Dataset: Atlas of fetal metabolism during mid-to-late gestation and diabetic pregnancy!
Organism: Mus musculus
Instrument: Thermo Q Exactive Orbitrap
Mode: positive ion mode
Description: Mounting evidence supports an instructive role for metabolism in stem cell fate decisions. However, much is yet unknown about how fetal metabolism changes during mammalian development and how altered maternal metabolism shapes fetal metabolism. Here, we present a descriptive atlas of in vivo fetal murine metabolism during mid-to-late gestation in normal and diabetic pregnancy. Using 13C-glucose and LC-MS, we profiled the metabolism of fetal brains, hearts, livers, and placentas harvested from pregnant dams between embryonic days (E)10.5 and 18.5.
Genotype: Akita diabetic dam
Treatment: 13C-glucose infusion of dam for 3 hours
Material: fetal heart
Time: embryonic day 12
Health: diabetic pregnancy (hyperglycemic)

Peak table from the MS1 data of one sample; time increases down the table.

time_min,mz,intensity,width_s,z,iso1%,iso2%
15.32,368.8404,4.3e3,24,-,-,-
15.38,120.9726,6.2e4,91,1,12,-
15.38,203.9560,6.0e4,112,-,-,-
15.38,195.9830,2.2e4,87,-,-,-
15.38,166.9752,1.8e4,76,-,-,-
15.38,260.9123,1.2e4,55,-,-,-
15.38,244.9027,8.9e3,45,-,-,-
15.38,120.0240,8.8e3,122,-,-,-
15.38,126.0529,8.2e3,66,-,-,-
15.38,378.8743,7.8e3,49,-,-,-
15.38,188.0273,7.5e3,48,-,-,-
15.38,200.8942,5.2e3,24,-,-,-
15.38,343.8951,4.8e3,45,-,-,-
15.38,302.8690,4.8e3,31,-,-,-
15.38,380.0213,4.7e3,34,-,-,-
15.44,340.9157,1.9e4,73,-,-,-
15.44,212.1752,1.8e4,17,-,-,-
15.44,215.9737,1.1e4,80,-,-,-
15.44,242.9105,6.4e3,34,-,-,-
15.44,140.9592,6.0e3,165,-,-,-
15.44,462.8581,5.8e3,34,-,-,-
15.44,156.9456,5.1e3,28,-,-,-
15.44,242.8783,4.8e3,21,-,-,-
15.49,143.0398,9.4e4,169,-,-,-
15.49,280.9115,9.5e3,38,-,-,-
15.49,260.8806,7.7e3,45,-,-,-
15.49,246.9231,4.8e3,34,-,-,-
15.49,326.8515,4.7e3,21,-,-,-
15.55,202.9219,1.7e5,52,-,-,-
15.55,186.9443,1.2e5,52,1,10,13
15.55,226.9367,9.2e4,41,1,11,13
15.55,164.9303,7.2e4,55,-,-,-
15.55,140.9716,5.6e4,72,-,-,-
15.55,186.9122,3.2e4,41,-,-,-
15.55,218.9489,3.0e4,45,-,-,-
15.55,212.0604,2.9e4,114,-,-,-
15.55,296.0516,2.5e4,45,-,-,-
15.55,362.8978,1.8e4,41,-,-,-
15.55,406.8877,1.7e4,41,-,-,-
15.55,340.0414,1.7e4,48,-,-,-
15.55,328.9102,1.2e4,28,-,-,-
15.55,212.1365,1.1e4,48,-,-,-
15.55,262.9382,1.0e4,41,-,-,-
15.55,284.9200,8.8e3,31,-,-,-
15.55,240.9189,7.1e3,69,-,-,-
15.55,264.9337,7.0e3,31,-,-,-
15.55,290.9106,7.0e3,24,-,-,-
15.55,324.8600,6.7e3,31,-,-,-
15.55,528.8299,6.7e3,28,-,-,-
15.55,326.8838,6.5e3,31,-,-,-
15.55,384.8797,6.3e3,21,-,-,-
15.55,328.8844,5.2e3,28,-,-,-
15.55,147.1018,3.6e3,21,-,-,-
15.61,268.8935,1.1e5,41,-,-,-
15.61,292.9084,7.1e4,27,-,-,-
15.61,308.8860,5.8e4,27,-,-,-
15.61,206.9437,4.0e4,27,-,-,-
15.61,226.9046,3.2e4,34,-,-,-
15.61,180.9642,2.9e4,48,-,-,-
15.61,250.9333,2.7e4,24,-,-,-
15.61,266.8972,2.2e4,20,-,-,-
15.61,362.0234,2.0e4,41,-,-,-
15.61,402.0162,1.4e4,31,-,-,-
15.61,204.9228,1.3e4,38,-,-,-
15.61,352.8758,1.2e4,17,-,-,-
15.61,424.0237,9.8e3,34,-,-,-
15.61,418.8455,9.6e3,20,-,-,-
15.61,306.9024,9.4e3,14,-,-,-
15.61,310.9124,8.9e3,34,-,-,-
15.61,450.8514,8.9e3,14,-,-,-
15.61,270.8941,7.9e3,17,-,-,-
15.61,248.9124,7.0e3,41,-,-,-
15.61,334.8650,6.9e3,24,-,-,-
15.66,484.8958,5.2e4,20,-,-,-
15.66,358.8802,4.4e4,24,-,-,-
15.66,374.8576,4.2e4,20,-,-,-
15.66,398.8730,4.0e4,17,-,-,-
15.66,464.8450,3.6e4,20,-,-,-
15.66,312.9075,3.2e4,17,-,-,-
15.66,414.8502,2.8e4,24,-,-,-
15.66,378.8798,2.4e4,14,-,-,-
15.66,530.8150,2.2e4,14,-,-,-
15.66,546.7929,1.8e4,17,-,-,-
15.66,356.8977,1.8e4,17,-,-,-
15.66,286.9285,1.4e4,27,-,-,-
15.66,440.8792,9.1e3,17,-,-,-
15.66,440.8275,9.0e3,14,-,-,-
15.66,652.7578,8.9e3,14,-,-,-
15.66,360.8770,5.7e3,14,-,-,-
15.66,153.0912,5.3e3,179,-,-,-
15.72,444.8511,1.7e4,17,-,-,-
15.72,570.8095,1.4e4,14,-,-,-
15.72,215.1642,1.2e4,399,-,-,-
15.72,257.1498,1.1e4,24,-,-,-
15.78,142.0057,2.4e4,79,-,-,-
15.78,623.8292,1.8e4,17,-,-,-
15.78,665.8209,1.7e4,20,-,-,-
15.78,537.8750,9.5e3,13,-,-,-
15.78,484.8440,7.7e3,14,-,-,-
15.78,113.1078,6.4e3,129,-,-,-
15.83,663.8482,7.4e4,24,-,-,-
15.83,621.8571,7.0e4,24,-,-,-
15.83,590.8566,6.0e4,24,-,-,-
15.83,643.8390,5.8e4,24,-,-,-
15.83,853.7949,5.7e4,20,-,-,-
15.83,601.8478,5.4e4,24,-,-,-
15.83,895.7868,5.0e4,17,-,-,-
15.83,789.8222,4.5e4,24,-,-,-
15.83,579.8657,3.1e4,24,-,-,-
15.83,559.8566,2.9e4,24,-,-,-
15.83,831.8135,2.9e4,24,-,-,-
15.83,782.7772,2.7e4,27,-,-,-
15.83,915.7968,2.6e4,17,-,-,-
15.83,801.3139,2.0e4,17,2,134,-
15.83,804.7588,1.9e4,27,-,-,-
15.83,528.8562,1.9e4,20,-,-,-
15.83,875.7774,1.9e4,14,-,-,-
15.83,720.7769,1.8e4,27,-,-,-
15.83,517.8658,1.8e4,20,-,-,-
15.83,581.8386,1.8e4,20,-,-,-
15.83,707.8116,1.8e4,17,-,-,-
15.83,686.3310,1.7e4,17,-,-,-
15.83,749.8031,1.7e4,17,-,-,-
15.83,633.3495,1.6e4,20,-,-,-
15.83,658.7759,1.6e4,20,-,-,-
15.83,969.2790,1.5e4,17,2,100,-
15.83,896.2879,1.3e4,17,-,-,-
15.83,539.8471,1.2e4,14,-,-,-
15.83,591.3585,1.0e4,17,-,-,-
15.83,315.1497,6.3e3,235,-,-,-
15.89,632.8481,2.4e5,27,1,9,-
15.89,716.8303,2.3e5,24,1,10,-
15.89,800.8128,1.8e5,24,1,14,-
15.89,570.8476,1.5e5,27,1,8,-
15.89,884.7955,1.4e5,24,1,15,-
15.89,654.8298,1.3e5,27,-,-,-
15.89,674.8392,1.0e5,24,1,12,-
15.89,758.8215,9.1e4,24,1,16,-
15.89,968.7781,8.9e4,24,1,17,-
15.89,842.8042,8.7e4,20,1,14,-
15.89,738.8120,8.5e4,27,-,-,-
15.89,676.8119,8.4e4,27,-,-,-
15.89,822.7948,8.1e4,24,-,-,-
15.89,769.8125,7.5e4,20,-,-,-
15.89,778.8306,7.5e4,27,-,-,-
15.89,592.8294,7.4e4,27,-,-,-
15.89,727.8209,7.0e4,24,1,14,-
15.89,705.8392,6.9e4,24,1,13,-
15.89,906.7772,6.7e4,24,-,-,-
15.89,685.8302,6.6e4,24,-,-,-
15.89,811.8040,6.0e4,20,-,-,-
15.89,552.8114,5.9e4,27,-,-,-
15.89,486.8392,5.6e4,27,-,-,-
15.89,926.7867,5.5e4,20,1,25,-
15.89,747.8305,5.0e4,24,-,-,-
15.89,937.7779,5.0e4,20,-,-,-
15.89,780.8027,3.8e4,20,-,-,-
15.89,873.8047,3.5e4,17,-,-,-
15.89,696.8215,3.4e4,20,-,-,-
15.89,760.7939,3.3e4,24,-,-,-
15.89,612.8384,2.8e4,24,-,-,-
15.89,979.7688,2.8e4,17,-,-,-
15.89,948.7671,2.5e4,14,-,-,-
15.89,128.9475,2.5e4,28,-,-,-
15.89,791.7942,2.2e4,17,-,-,-
15.89,717.3311,2.2e4,17,2,101,-
15.89,844.7755,2.2e4,20,-,-,-
15.89,928.7588,2.1e4,20,-,-,-
15.89,938.2783,2.0e4,14,-,-,-
15.89,675.3409,2.0e4,17,2,61,-
15.89,843.3052,1.9e4,17,2,65,-
15.89,833.7855,1.9e4,17,-,-,-
15.89,917.7674,1.8e4,14,-,-,-
15.89,706.3408,1.6e4,17,2,54,-
15.89,718.8024,1.5e4,14,-,-,-
15.89,927.2889,1.4e4,14,2,94,-
15.89,664.3498,1.4e4,17,-,-,-
15.89,885.2978,1.4e4,17,2,153,-
15.89,644.3406,1.3e4,14,-,-,-
15.89,959.7592,1.2e4,17,-,-,-
15.89,405.1998,1.2e4,38,-,-,-
15.89,770.3138,1.1e4,17,-,-,-
15.89,70.3160,1.1e4,17,-,-,-
15.89,497.8562,1.1e4,17,-,-,-
15.89,79.6473,1.1e4,17,-,-,-
15.89,602.3488,1.1e4,14,-,-,-
15.89,88.9786,9.3e3,14,-,-,-
15.95,548.8657,2.2e5,27,1,8,-
15.95,486.8653,2.2e5,27,-,-,-
15.95,380.8748,2.0e5,27,-,-,-
15.95,424.8647,1.8e5,27,-,-,-
15.95,610.8660,1.5e5,27,1,9,-
15.95,446.8465,1.4e5,27,-,-,-
15.95,128.9374,1.2e5,14,-,-,-
15.95,694.8484,1.2e5,27,-,-,-
15.95,74.0972,7.6e4,374,-,-,-
15.95,128.9709,7.5e4,14,-,-,-
15.95,508.8472,7.2e4,27,-,-,-
15.95,128.9158,6.3e4,10,-,-,-
15.95,128.9577,6.0e4,21,-,-,-
